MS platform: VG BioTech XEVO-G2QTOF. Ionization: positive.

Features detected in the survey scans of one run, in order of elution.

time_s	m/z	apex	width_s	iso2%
321	517.196	4.2e2	2	-
322	651.196	6.2e2	1	-
322	363.114	5.3e2	0	-
322	595.182	4.2e2	1	-
322	163.040	4.2e2	2	-
322	535.199	4.1e2	3	-
322	725.374	5.5e2	2	-
322	441.298	5.4e2	1	-
322	611.183	4.6e2	1	-
322	494.189	9.8e2	1	-
322	554.257	9.3e2	1	-
322	110.021	3.9e2	5	-
323	454.272	3.8e2	1	-
323	566.217	7.6e2	1	-
323	554.250	7.4e2	1	-
323	607.151	4.9e2	1	-
323	552.234	4.2e2	1	-
323	593.166	5.4e2	1	-
323	169.084	4.0e2	2	-
323	595.170	3.9e2	1	-
323	610.157	4.7e2	1	-
324	613.193	4.0e2	2	-
324	566.224	6.3e2	1	-
324	593.155	4.0e2	1	-
324	566.205	5.2e2	1	-
324	112.017	4.8e2	2	-
324	579.189	1.1e3	4	-
324	158.962	9.7e2	5	-
324	112.020	5.6e2	1	-
325	111.020	1.0e3	5	-
325	483.205	5.2e2	1	-
325	287.054	7.3e2	2	-
325	512.206	4.6e2	1	-
325	495.204	6.5e2	2	-
325	609.156	8.6e2	0	-
325	592.152	5.8e2	1	-
325	640.200	4.9e2	1	-
325	639.209	5.2e2	1	-
325	549.212	4.0e2	3	-
325	158.004	4.6e2	4	-
326	513.226	6.8e2	1	-
326	567.209	4.0e2	1	-
326	287.057	9.0e2	1	-
326	609.153	5.7e2	1	-
326	513.212	4.0e2	1	-
326	169.088	4.8e2	2	-
326	638.196	5.9e2	2	-
326	609.166	4.7e2	1	-
326	491.179	3.8e2	1	-
327	593.168	7.8e2	3	-
327	1169.325	6.0e2	0	-
327	763.143	5.1e2	1	-
327	579.196	5.5e2	1	-
327	547.217	4.7e2	1	-
327	566.210	1.1e3	3	-
327	639.179	1.0e3	1	-
327	495.201	4.6e2	1	-
327	1170.325	4.4e2	1	-
327	1251.297	6.7e2	1	-
327	169.085	6.2e2	1	-
327	466.265	5.2e2	1	-
327	583.226	4.4e2	3	-
327	586.222	4.0e2	1	-
328	513.219	7.5e2	1	-
328	566.202	4.3e2	1	-
328	1133.329	4.1e2	1	-
328	137.133	4.8e2	3	-
328	1054.369	7.4e2	1	-
328	1071.366	5.7e2	1	-
328	569.223	4.6e2	2	-
328	513.212	7.5e2	1	-
329	547.205	1.1e3	2	-
329	1290.352	5.7e2	2	-
329	1133.309	4.1e2	1	-
329	608.163	4.8e2	1	-
329	1171.374	6.5e2	2	-
329	337.272	4.1e2	0	-
329	1072.381	5.6e2	2	-
329	1055.388	5.4e2	1	-
329	1172.348	4.4e2	1	-
329	1072.402	6.5e2	1	-
329	1133.356	4.0e2	1	-
330	530.201	9.5e2	2	-
330	586.230	8.6e2	4	-
330	511.199	7.8e2	1	-
330	1290.316	5.4e2	3	-
330	481.186	4.1e2	1	-
330	1290.355	5.3e2	2	-
330	569.227	4.9e2	3	-
330	249.185	4.8e2	1	-
330	763.152	4.4e2	1	-
330	209.154	4.0e2	2	-
330	1071.381	1.1e3	3	-
330	628.161	8.7e2	4	-
330	481.179	4.2e2	0	-
330	1171.356	1.0e3	3	-
330	1133.327	6.2e2	2	-
331	511.184	7.5e2	1	-
331	1291.341	4.1e2	1	-
331	1055.374	4.4e2	1	-
331	511.193	7.7e2	1	-
331	1252.324	6.7e2	1	-
331	530.196	5.2e2	1	-
331	1266.340	3.8e2	2	-
331	1071.394	8.3e2	3	-
331	163.037	3.8e2	1	-
331	500.202	4.4e2	3	-
331	1252.307	5.7e2	2	-
332	1054.370	8.9e2	2	-
332	1154.336	7.7e2	2	-
332	495.203	6.1e2	2	-
332	495.196	4.8e2	1	-
332	609.137	4.6e2	1	-
332	1170.383	1.1e3	1	-
332	499.191	1.0e3	1	-
332	628.151	4.0e2	1	-
332	1053.398	4.9e2	1	-
332	525.269	9.0e2	5	-
333	565.207	5.7e2	2	-
333	609.153	5.6e2	1	-
333	668.188	5.5e2	1	-
333	163.039	5.2e2	9	-
333	1154.347	5.1e2	2	-
333	608.162	1.0e3	1	-
333	1250.341	8.6e2	1	-
333	547.209	8.5e2	2	-
333	1054.395	4.5e2	2	-
333	481.187	5.4e2	1	-
333	586.231	5.7e2	1	-
333	1053.346	5.6e2	1	-
333	1251.327	7.2e2	2	-
333	1171.357	5.6e2	2	-
333	158.960	4.3e2	1	-
333	565.202	4.0e2	4	-
333	1249.262	4.3e2	1	-
334	763.120	5.1e2	2	-
334	1153.377	5.1e2	1	-
334	158.963	4.8e2	2	-
334	763.132	7.1e2	5	-
334	530.203	5.4e2	2	-
334	761.119	4.3e2	1	-
334	579.181	4.2e2	1	-
334	547.199	6.7e2	1	-
334	609.151	4.4e2	2	-
335	1169.380	4.1e2	1	-
335	1250.330	5.4e2	1	-
335	511.199	3.9e2	1	-
335	765.134	4.5e2	1	-
335	565.211	5.6e2	2	-
336	546.217	4.0e2	1	-
337	169.087	5.2e2	2	-
337	169.084	4.7e2	1	-
337	529.206	8.1e2	2	-
337	579.190	7.0e2	2	-
337	110.020	4.1e2	3	-
338	674.226	9.7e2	2	-
338	112.018	7.0e2	2	-
338	153.127	3.9e2	1	-
338	607.152	5.8e2	1	-
338	529.198	4.6e2	1	-
338	589.264	7.4e2	1	-
338	626.173	4.2e2	1	-
339	1290.167	7.8e2	3	-
339	1290.480	4.9e2	1	-
339	1290.829	4.2e2	4	-
339	967.625	3.8e2	1	-
339	1289.172	3.8e2	1	-
339	567.223	5.6e2	2	-
339	626.165	4.2e2	0	-
339	1290.494	8.0e2	2	-
339	674.228	6.0e2	1	-
339	188.200	5.0e2	3	-
340	158.962	1.0e3	12	-
340	1290.135	4.6e2	1	-
340	511.184	4.6e2	1	-
340	646.272	5.7e2	3	-
340	1291.167	4.6e2	1	-
341	459.164	3.9e2	1	-
342	638.331	5.0e2	0	-
342	565.149	8.9e2	2	-
342	637.314	5.2e2	1	-
342	169.978	4.2e2	2	-
342	463.187	4.7e2	1	-
342	545.218	5.0e2	1	-
342	333.083	4.7e2	1	-
342	549.226	4.1e2	1	-
342	1290.510	3.9e2	1	-
342	618.303	4.7e2	3	-
342	588.256	6.3e2	1	-
342	463.179	5.1e2	4	-
342	158.006	4.4e2	1	-
342	463.168	5.3e2	2	-
342	637.323	1.0e3	3	-
342	110.021	4.4e2	4	-
343	588.271	4.4e2	3	-
343	618.316	3.9e2	3	-
343	545.223	4.3e2	2	-
343	565.145	9.3e2	2	-
343	493.184	5.4e2	3	-
343	312.572	4.2e2	3	-
